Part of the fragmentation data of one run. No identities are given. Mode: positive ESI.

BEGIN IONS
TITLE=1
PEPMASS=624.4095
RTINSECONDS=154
59.0663 100
295.1001 24
355.1967 26
606.4487 69
END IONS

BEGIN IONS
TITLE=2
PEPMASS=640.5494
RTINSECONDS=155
337.0265 6
339.0314 5
393.0837 6
395.0933 5
471.1211 4
525.1772 9
527.1845 14
528.1868 24
581.2452 10
583.2480 31
584.2504 100
640.5533 5
END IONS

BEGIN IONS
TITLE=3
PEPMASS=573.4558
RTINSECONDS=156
146.9919 7
195.0354 100
291.2345 10
385.3469 17
401.3501 29
513.3085 20
537.4390 7
555.4297 14
555.4450 51
END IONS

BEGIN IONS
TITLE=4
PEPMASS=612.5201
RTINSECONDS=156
185.1179 6
263.2354 5
279.2303 32
281.2514 4
297.2391 16
315.2570 13
391.3584 19
403.3521 7
405.3770 17
421.3713 6
435.3452 19
541.4557 12
559.4706 48
577.4860 100
595.4910 56
595.5261 8
612.5201 15
END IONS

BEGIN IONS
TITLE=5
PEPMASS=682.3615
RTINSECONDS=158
393.0902 1
525.1795 3
581.2414 12
637.3058 21
682.3622 100
END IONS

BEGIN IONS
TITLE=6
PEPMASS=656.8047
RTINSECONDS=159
393.0830 5
525.1772 6
526.1833 5
527.1855 8
581.2435 17
582.2476 9
583.2458 32
637.3027 56
639.3108 100
654.3394 8
656.8099 14
END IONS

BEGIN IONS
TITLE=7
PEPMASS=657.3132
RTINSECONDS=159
527.1870 5
528.1852 6
581.2402 9
582.2433 10
583.2459 12
584.2506 29
637.3066 25
638.3076 18
639.3108 10
640.3135 100
END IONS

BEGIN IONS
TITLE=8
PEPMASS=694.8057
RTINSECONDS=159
525.1824 5
579.5359 100
581.2393 18
634.4595 11
637.3023 21
656.2714 13
684.1396 5
686.2911 26
694.8013 15
END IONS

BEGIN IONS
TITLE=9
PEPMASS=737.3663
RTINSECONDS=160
100.1135 29
101.0734 32
101.1119 10
676.9748 17
737.3565 100
END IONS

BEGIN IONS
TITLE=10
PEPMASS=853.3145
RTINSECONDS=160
217.0179 42
659.2875 65
853.3176 100
END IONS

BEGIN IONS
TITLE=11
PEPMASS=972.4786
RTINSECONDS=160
581.2437 16
637.3062 100
654.3307 25
972.4819 18
END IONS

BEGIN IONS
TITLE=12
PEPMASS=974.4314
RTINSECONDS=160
393.0882 5
581.2374 15
581.2579 11
582.2512 14
583.2463 8
637.3068 100
638.3090 64
638.3565 5
639.3116 41
640.3148 9
654.3289 13
655.3262 20
656.2729 7
656.3344 17
657.3621 7
971.3539 5
974.4299 61
END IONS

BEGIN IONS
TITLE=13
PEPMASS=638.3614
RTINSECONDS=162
337.0240 8
393.0865 6
394.0905 5
470.1213 4
525.1798 10
526.1835 27
581.2426 15
582.2462 100
END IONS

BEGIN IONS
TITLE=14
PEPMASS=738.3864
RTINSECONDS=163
102.0930 12
102.1286 2
337.0299 4
393.0881 2
469.1149 4
525.1835 8
526.1813 4
544.3900 2
544.4196 3
581.2445 24
582.2437 4
582.2650 2
637.3101 50
702.2205 3
738.3940 100
END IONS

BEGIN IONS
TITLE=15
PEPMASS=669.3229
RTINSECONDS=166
181.0273 2
189.0339 1
245.0963 1
283.1076 1
313.1227 3
369.1830 9
393.0371 1
440.9808 2
441.9821 3
557.2040 10
581.2424 1
609.2140 1
613.2728 17
613.3111 1
618.0020 4
618.0353 1
625.2089 1
634.9933 3
636.0211 1
667.2126 4
669.3324 100
END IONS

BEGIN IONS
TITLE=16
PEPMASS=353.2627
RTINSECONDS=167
146.8735 13
148.8890 28
195.0385 11
232.9833 100
233.9824 5
250.9975 10
252.1357 9
293.0044 72
294.0157 8
311.0190 7
353.2641 58
END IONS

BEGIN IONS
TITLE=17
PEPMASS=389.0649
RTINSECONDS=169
116.9688 40
134.9785 6
195.0361 100
371.0542 14
389.0639 4
END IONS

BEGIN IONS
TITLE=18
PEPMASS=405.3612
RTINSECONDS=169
81.0701 7
116.9690 25
127.1131 6
133.1209 5
134.9803 7
149.0229 20
152.9883 5
195.0357 100
241.0189 5
251.0358 7
319.2812 10
323.2238 19
323.2480 5
END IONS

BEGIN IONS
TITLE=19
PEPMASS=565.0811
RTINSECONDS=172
116.9668 5
195.0363 24
268.9505 4
310.9962 4
329.0076 16
371.0545 100
565.0841 10
END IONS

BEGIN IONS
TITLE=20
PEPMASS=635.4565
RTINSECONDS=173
59.0655 1
319.2032 2
337.2001 4
338.2109 2
353.1964 2
355.2164 23
373.2288 5
383.3408 1
635.4540 100
END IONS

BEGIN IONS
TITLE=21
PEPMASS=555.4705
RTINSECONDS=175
59.0615 14
59.0706 44
223.0641 4
282.0521 10
356.0767 9
361.2626 6
371.1022 17
372.1041 36
537.4261 7
555.4729 100
END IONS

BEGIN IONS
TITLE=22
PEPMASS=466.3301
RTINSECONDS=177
59.0659 2
155.0062 2
195.0527 5
294.3194 26
312.3239 15
312.3397 3
392.2961 8
403.3573 2
466.3252 100
END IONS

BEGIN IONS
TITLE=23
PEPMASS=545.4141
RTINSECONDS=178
183.0437 15
229.0029 32
379.1091 9
379.1387 8
435.1685 100
545.4186 80
END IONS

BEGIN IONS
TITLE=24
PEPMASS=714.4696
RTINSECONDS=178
86.0991 3
184.0710 20
520.4150 11
669.3280 9
673.3905 5
714.4669 100
END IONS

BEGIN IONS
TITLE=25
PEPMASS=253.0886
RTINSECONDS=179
59.0644 43
116.9687 79
134.9783 9
195.0357 100
253.0893 9
END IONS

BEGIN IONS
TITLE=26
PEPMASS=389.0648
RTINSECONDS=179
116.9687 35
134.9798 5
195.0364 100
371.0548 17
389.0677 5
END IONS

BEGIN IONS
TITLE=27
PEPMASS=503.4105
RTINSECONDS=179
116.9692 4
195.0367 14
309.2040 11
485.4009 13
503.4085 100
END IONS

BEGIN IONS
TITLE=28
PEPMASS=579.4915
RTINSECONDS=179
59.0657 10
109.1010 2
185.1196 10
279.2326 4
377.3815 5
543.4777 10
561.4903 45
579.4909 100
END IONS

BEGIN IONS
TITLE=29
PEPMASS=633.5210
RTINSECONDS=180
59.0642 34
181.0568 7
195.0364 4
335.1899 13
353.2011 78
355.1792 7
355.2111 36
355.2230 7
573.2794 4
573.3115 18
615.4277 5
633.5161 100
END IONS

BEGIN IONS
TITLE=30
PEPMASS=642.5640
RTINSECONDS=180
147.1209 5
195.0360 2
281.2481 18
317.2666 22
361.2300 16
431.1784 11
642.5630 100
END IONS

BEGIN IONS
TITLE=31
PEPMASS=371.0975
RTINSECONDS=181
116.9690 51
134.9794 9
195.0360 100
268.9474 9
310.9937 18
329.0086 25
353.0458 15
355.0662 7
371.0967 5
END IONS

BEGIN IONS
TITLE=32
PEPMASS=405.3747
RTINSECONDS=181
116.9665 15
165.1617 5
195.0357 50
323.2281 20
323.2388 10
405.3771 100
END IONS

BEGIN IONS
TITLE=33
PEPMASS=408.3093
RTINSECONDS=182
81.0197 10
150.0892 18
164.1034 12
206.1568 10
214.1538 16
221.1794 27
250.1765 81
266.1750 19
362.3044 23
408.3080 100
END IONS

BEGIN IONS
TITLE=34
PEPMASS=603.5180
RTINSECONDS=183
59.0636 8
195.0367 2
222.1796 3
267.1799 3
322.2795 5
323.2780 44
435.1621 11
435.1793 2
543.3671 5
545.2792 5
585.4536 18
585.5109 15
603.5167 100
END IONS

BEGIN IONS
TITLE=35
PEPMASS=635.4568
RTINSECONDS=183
337.2057 6
355.2168 32
373.2139 2
635.4515 100
END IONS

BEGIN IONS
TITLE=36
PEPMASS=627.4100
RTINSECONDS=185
219.1742 100
567.1169 10
610.1967 8
627.4135 71
END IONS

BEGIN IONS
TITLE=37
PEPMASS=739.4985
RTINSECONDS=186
195.0357 3
219.1718 2
219.1851 2
303.1688 6
521.3184 1
545.4186 28
545.4409 3
679.4128 9
679.4327 6
739.4964 100
END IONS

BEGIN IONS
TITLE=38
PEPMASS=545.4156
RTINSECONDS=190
201.0431 100
219.0569 8
351.3083 17
545.4167 91
END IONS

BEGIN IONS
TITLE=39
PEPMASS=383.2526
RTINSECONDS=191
309.2040 5
323.2290 100
341.2317 21
383.2549 41
END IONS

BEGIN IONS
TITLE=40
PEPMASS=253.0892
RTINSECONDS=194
59.0638 41
116.9687 91
134.9794 7
195.0357 100
253.0896 6
END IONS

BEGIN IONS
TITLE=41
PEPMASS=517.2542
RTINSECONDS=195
146.8774 6
148.8893 7
232.9820 23
250.9911 3
323.2365 3
457.1693 1
517.2529 100
END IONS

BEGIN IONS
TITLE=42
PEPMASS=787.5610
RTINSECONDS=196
184.0720 13
250.9977 9
309.2056 26
402.1981 7
443.2616 100
503.2088 17
635.4852 37
705.4568 59
727.3749 20
727.5461 80
769.5179 15
785.0580 10
787.5554 79
END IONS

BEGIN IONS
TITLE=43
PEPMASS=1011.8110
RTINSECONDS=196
653.4968 11
667.5158 93
667.5448 5
727.5385 14
1010.2570 10
1011.8044 100
END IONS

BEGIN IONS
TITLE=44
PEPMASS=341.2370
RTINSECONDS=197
151.0453 6
323.2260 100
341.2384 15
END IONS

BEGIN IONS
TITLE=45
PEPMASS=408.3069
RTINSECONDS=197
81.0233 14
195.0342 5
214.1547 5
221.1754 61
250.1752 100
266.1704 29
307.2477 43
408.3039 7
END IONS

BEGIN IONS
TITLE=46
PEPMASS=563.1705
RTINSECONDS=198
75.0039 3
117.0137 35
369.0406 14
533.1640 10
561.3963 11
563.1680 100
END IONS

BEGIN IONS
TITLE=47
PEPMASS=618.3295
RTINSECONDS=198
337.2375 2
517.2440 10
618.3309 100
END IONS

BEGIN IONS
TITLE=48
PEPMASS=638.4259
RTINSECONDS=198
59.0641 19
165.0306 36
166.0407 37
353.1859 32
354.1876 26
518.2734 39
582.2861 100
638.4182 76
END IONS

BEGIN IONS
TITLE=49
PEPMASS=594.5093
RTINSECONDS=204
279.2316 5
405.3674 17
523.4553 19
541.4701 8
559.4714 100
576.4727 7
577.4803 36
END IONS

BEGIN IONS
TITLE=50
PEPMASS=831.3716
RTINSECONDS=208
116.9690 5
195.0367 27
441.9856 23
442.9898 14
618.0061 50
619.0085 94
621.0334 5
637.0219 29
637.0451 9
637.3392 6
637.3530 7
637.3910 5
813.0435 74
813.4304 6
831.3715 100
END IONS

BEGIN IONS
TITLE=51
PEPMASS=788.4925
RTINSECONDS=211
59.0628 18
184.0747 39
395.0803 5
594.4929 8
770.3947 9
786.0742 2
788.4885 100
END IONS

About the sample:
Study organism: Homo sapiens/Rattus norvegicus
Sample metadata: method: QTOF positive mode
Title: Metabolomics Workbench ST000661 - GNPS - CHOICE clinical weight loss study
